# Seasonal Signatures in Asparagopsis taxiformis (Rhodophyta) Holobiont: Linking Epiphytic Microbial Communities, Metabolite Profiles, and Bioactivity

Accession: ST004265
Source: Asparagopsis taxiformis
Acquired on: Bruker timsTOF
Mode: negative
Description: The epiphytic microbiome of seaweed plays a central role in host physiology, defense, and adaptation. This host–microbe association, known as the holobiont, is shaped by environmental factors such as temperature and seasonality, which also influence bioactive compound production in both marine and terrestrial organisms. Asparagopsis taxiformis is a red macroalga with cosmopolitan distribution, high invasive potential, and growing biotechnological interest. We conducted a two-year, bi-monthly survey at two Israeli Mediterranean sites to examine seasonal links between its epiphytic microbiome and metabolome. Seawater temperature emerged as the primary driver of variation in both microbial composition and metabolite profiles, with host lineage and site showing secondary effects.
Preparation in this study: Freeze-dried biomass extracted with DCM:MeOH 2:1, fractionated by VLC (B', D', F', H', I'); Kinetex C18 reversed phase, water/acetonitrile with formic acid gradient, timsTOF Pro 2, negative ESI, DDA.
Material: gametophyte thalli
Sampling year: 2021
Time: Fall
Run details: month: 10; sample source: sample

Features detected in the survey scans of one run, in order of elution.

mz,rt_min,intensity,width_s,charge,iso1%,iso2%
178.8441,0.42,7.7e4,5,-,-,-
180.8420,0.42,7.2e4,5,-,-,-
286.8385,0.42,2.7e4,5,-,-,-
129.0192,0.42,2.2e4,10,-,-,-
288.8361,0.42,1.6e4,10,-,-,-
284.8404,0.42,1.5e4,5,-,-,-
238.9021,0.42,1.1e4,5,-,-,-
236.9045,0.42,9.9e3,8,-,-,-
142.9984,0.42,8.1e3,11,-,-,-
358.8236,0.42,7.7e3,5,-,-,-
274.8220,0.45,8.7e4,5,-,-,-
276.8202,0.45,8.6e4,5,-,-,-
177.8693,0.45,7.8e4,5,-,-,-
224.9225,0.45,4.4e4,7,-,-,-
222.9246,0.45,4.1e4,7,-,-,-
175.8714,0.45,3.9e4,5,-,-,-
179.8673,0.45,3.7e4,5,-,-,-
278.8182,0.45,2.8e4,5,-,-,-
118.9986,0.45,2.7e4,10,-,-,-
116.9828,0.45,2.6e4,8,-,-,-
146.9934,0.45,2.0e4,7,-,-,-
257.7955,0.45,2.0e4,7,-,-,-
137.0091,0.45,1.9e4,8,-,-,-
100.9879,0.45,1.8e4,10,-,-,-
145.0141,0.45,1.0e4,10,-,-,-
154.9985,0.45,9.5e3,10,-,-,-
182.8246,0.48,1.1e5,9,-,-,-
160.8428,0.48,5.9e4,9,-,-,-
276.8360,0.48,5.8e4,9,-,-,-
222.9070,0.48,5.6e4,9,-,-,-
180.8268,0.48,5.5e4,9,-,-,-
184.8227,0.48,5.4e4,9,-,-,-
220.9090,0.48,4.9e4,9,-,-,-
342.8281,0.48,4.4e4,7,-,-,-
178.9170,0.48,4.3e4,7,-,-,-
236.8773,0.48,3.8e4,5,-,-,-
228.8130,0.48,3.7e4,7,-,-,-
230.8109,0.48,3.6e4,7,-,-,-
281.9167,0.48,3.3e4,7,-,-,-
278.8337,0.48,3.2e4,9,-,-,-
158.8449,0.48,3.1e4,9,-,-,-
162.8407,0.48,3.1e4,9,-,-,-
274.8381,0.48,3.0e4,9,-,-,-
272.8238,0.48,3.0e4,7,-,-,-
199.9926,0.48,3.0e4,7,-,-,-
201.9905,0.48,2.9e4,7,-,-,-
322.8100,0.48,2.9e4,7,-,-,-
348.8205,0.48,2.8e4,9,-,-,-
335.8278,0.48,2.7e4,5,-,-,-
333.8301,0.48,2.5e4,5,-,-,-
238.8756,0.48,2.4e4,5,-,-,-
340.8298,0.48,2.3e4,7,-,-,-
234.8796,0.48,2.1e4,5,-,-,-
130.9985,0.48,2.1e4,9,-,-,-
247.9786,0.48,1.9e4,5,-,-,-
157.0140,0.48,1.9e4,9,-,-,-
276.7994,0.48,1.8e4,5,-,-,-
282.8651,0.48,1.8e4,5,-,-,-
279.9189,0.48,1.8e4,7,-,-,-
283.9146,0.48,1.7e4,7,-,-,-
284.8624,0.48,1.7e4,7,-,-,-
115.0036,0.48,1.7e4,10,-,-,-
190.9170,0.48,1.6e4,7,-,-,-
188.9191,0.48,1.6e4,7,-,-,-
225.8556,0.48,1.5e4,5,-,-,-
223.8574,0.48,1.4e4,5,-,-,-
350.8186,0.48,1.4e4,7,-,-,-
320.8109,0.48,1.4e4,7,-,-,-
346.8232,0.48,1.3e4,7,-,-,-
132.9697,0.48,1.3e4,7,-,-,-
327.9048,0.48,1.2e4,7,-,-,-
139.0036,0.48,1.0e4,10,-,-,-
271.8438,0.48,1.0e4,7,-,-,-
266.8967,0.48,9.0e3,7,-,-,-
394.8381,0.48,8.9e3,7,-,-,-
270.8431,0.48,7.8e3,9,-,-,-
196.8888,0.48,7.7e3,7,-,-,-
172.8429,0.51,1.3e7,7,1,1,49
170.8448,0.51,7.0e6,7,1,1,-
216.8326,0.51,4.7e6,7,1,2,51
126.9048,0.51,3.7e6,7,-,-,-
214.8347,0.51,2.3e6,7,1,2,-
262.8381,0.51,1.2e6,7,1,3,47
380.7136,0.51,1.1e6,11,-,-,-
244.8277,0.51,3.6e5,7,-,-,-
128.8931,0.51,2.2e5,7,-,-,-
242.8297,0.51,1.8e5,7,-,-,-
246.8255,0.51,1.7e5,7,-,-,-
206.9119,0.51,1.5e5,7,-,-,-
204.9140,0.51,1.3e5,7,-,-,-
340.7489,0.51,9.1e4,7,-,-,-
342.7471,0.51,8.4e4,5,-,-,-
344.7622,0.51,8.3e4,7,-,-,-
342.7641,0.51,7.9e4,7,-,-,-
434.6724,0.51,7.8e4,5,-,-,-
490.6624,0.51,7.1e4,5,-,-,-
252.8998,0.51,6.4e4,7,-,-,-
488.6650,0.51,6.4e4,5,-,-,-
218.8485,0.51,5.4e4,7,-,-,-
436.6705,0.51,5.2e4,5,-,-,-
432.6745,0.51,5.1e4,5,-,-,-
130.8904,0.51,5.1e4,5,-,-,-
250.9016,0.51,4.9e4,7,-,-,-
296.7590,0.51,4.8e4,7,-,-,-
298.7567,0.51,4.6e4,7,-,-,-
176.9190,0.51,4.4e4,7,-,-,-
101.0971,0.51,4.2e4,5,-,-,-
218.8886,0.51,4.0e4,7,-,-,-
390.7502,0.51,3.9e4,7,-,-,-
326.7517,0.51,3.8e4,9,-,-,-
486.6674,0.51,3.8e4,7,-,-,-
338.7508,0.51,3.2e4,5,-,-,-
220.8297,0.51,3.2e4,5,-,-,-
414.6828,0.51,2.9e4,9,-,-,-
158.9756,0.51,2.8e4,5,-,-,-
340.7661,0.51,2.7e4,7,-,-,-
346.7594,0.51,2.7e4,7,-,-,-
220.8463,0.51,2.6e4,7,-,-,-
466.7661,0.51,2.6e4,11,-,-,-
292.8141,0.51,2.5e4,7,-,-,-
160.9645,0.51,2.5e4,7,-,-,-
268.8949,0.51,2.5e4,9,-,-,-
310.8244,0.51,2.4e4,9,-,-,-
308.8262,0.51,2.4e4,9,-,-,-
164.9191,0.51,2.3e4,9,-,-,-
320.8434,0.51,2.3e4,7,-,-,-
166.9170,0.51,2.3e4,9,-,-,-
294.7615,0.51,2.3e4,7,-,-,-
261.8436,0.51,2.1e4,9,-,-,-
332.7274,0.51,2.1e4,11,-,-,-
364.7479,0.51,2.0e4,7,-,-,-
322.8415,0.51,2.0e4,7,-,-,-
204.8963,0.51,2.0e4,7,-,-,-
344.8262,0.51,2.0e4,7,-,-,-
202.8982,0.51,2.0e4,7,-,-,-
388.7517,0.51,1.9e4,7,-,-,-
334.7257,0.51,1.9e4,11,-,-,-
484.6695,0.51,1.9e4,7,-,-,-
392.7478,0.51,1.9e4,7,-,-,-
412.6847,0.51,1.9e4,9,-,-,-
112.9875,0.51,1.8e4,13,-,-,-
416.6806,0.51,1.8e4,9,-,-,-
224.9049,0.51,1.8e4,7,-,-,-
302.8332,0.51,1.7e4,9,-,-,-
284.8223,0.51,1.6e4,7,-,-,-
464.7679,0.51,1.6e4,9,-,-,-
171.0660,0.51,1.6e4,5,-,-,-
103.0036,0.51,1.6e4,11,-,-,-
220.8860,0.51,1.6e4,7,-,-,-
194.9120,0.51,1.6e4,16,-,-,-
200.8781,0.51,1.6e4,5,-,-,-
322.7564,0.51,1.6e4,7,-,-,-
192.9140,0.51,1.5e4,17,-,-,-
150.9221,0.51,1.4e4,7,-,-,-
412.7338,0.51,1.4e4,5,-,-,-
148.9240,0.51,1.4e4,9,-,-,-
468.7641,0.51,1.4e4,11,-,-,-
111.0086,0.51,1.4e4,9,-,-,-
438.6685,0.51,1.4e4,5,-,-,-
298.7973,0.51,1.3e4,7,-,-,-
330.8109,0.51,1.2e4,5,-,-,-
173.0815,0.51,1.2e4,7,-,-,-
332.8256,0.51,1.1e4,7,-,-,-
328.7494,0.51,1.1e4,7,-,-,-
220.9454,0.51,1.1e4,7,-,-,-
208.9277,0.51,1.1e4,9,-,-,-
344.8437,0.51,1.1e4,9,-,-,-
328.8497,0.51,1.1e4,7,-,-,-
318.8460,0.51,1.1e4,9,-,-,-
169.0141,0.51,1.1e4,10,-,-,-
190.8968,0.51,1.0e4,7,-,-,-
149.0090,0.51,1.0e4,7,-,-,-
222.9431,0.51,1.0e4,9,-,-,-
324.8368,0.51,1.0e4,5,-,-,-
240.8328,0.51,1.0e4,7,-,-,-
113.0242,0.51,9.9e3,11,-,-,-
250.8843,0.51,9.8e3,7,-,-,-
187.0245,0.51,9.7e3,9,-,-,-
290.8330,0.51,9.6e3,7,-,-,-
156.0062,0.51,9.5e3,7,-,-,-
326.8330,0.51,9.4e3,7,-,-,-
282.8246,0.51,9.3e3,7,-,-,-
294.8014,0.51,9.2e3,7,-,-,-
208.9101,0.51,9.0e3,5,-,-,-
192.8947,0.51,8.9e3,9,-,-,-
143.0347,0.51,8.9e3,7,-,-,-
134.9933,0.51,8.7e3,9,-,-,-
286.8205,0.51,8.6e3,7,-,-,-
362.7498,0.51,8.4e3,5,-,-,-
346.8419,0.51,8.2e3,9,-,-,-
270.8247,0.51,7.9e3,5,-,-,-
184.9276,0.51,7.8e3,7,-,-,-
394.7230,0.51,7.8e3,7,-,-,-
292.7641,0.51,7.6e3,7,-,-,-
240.8728,0.51,7.6e3,7,-,-,-
162.9615,0.51,7.5e3,5,-,-,-
538.6603,0.51,7.3e3,5,-,-,-
536.6580,0.51,7.3e3,5,-,-,-
418.7800,0.54,1.2e5,9,1,6,98
344.7410,0.54,6.7e4,12,-,-,-
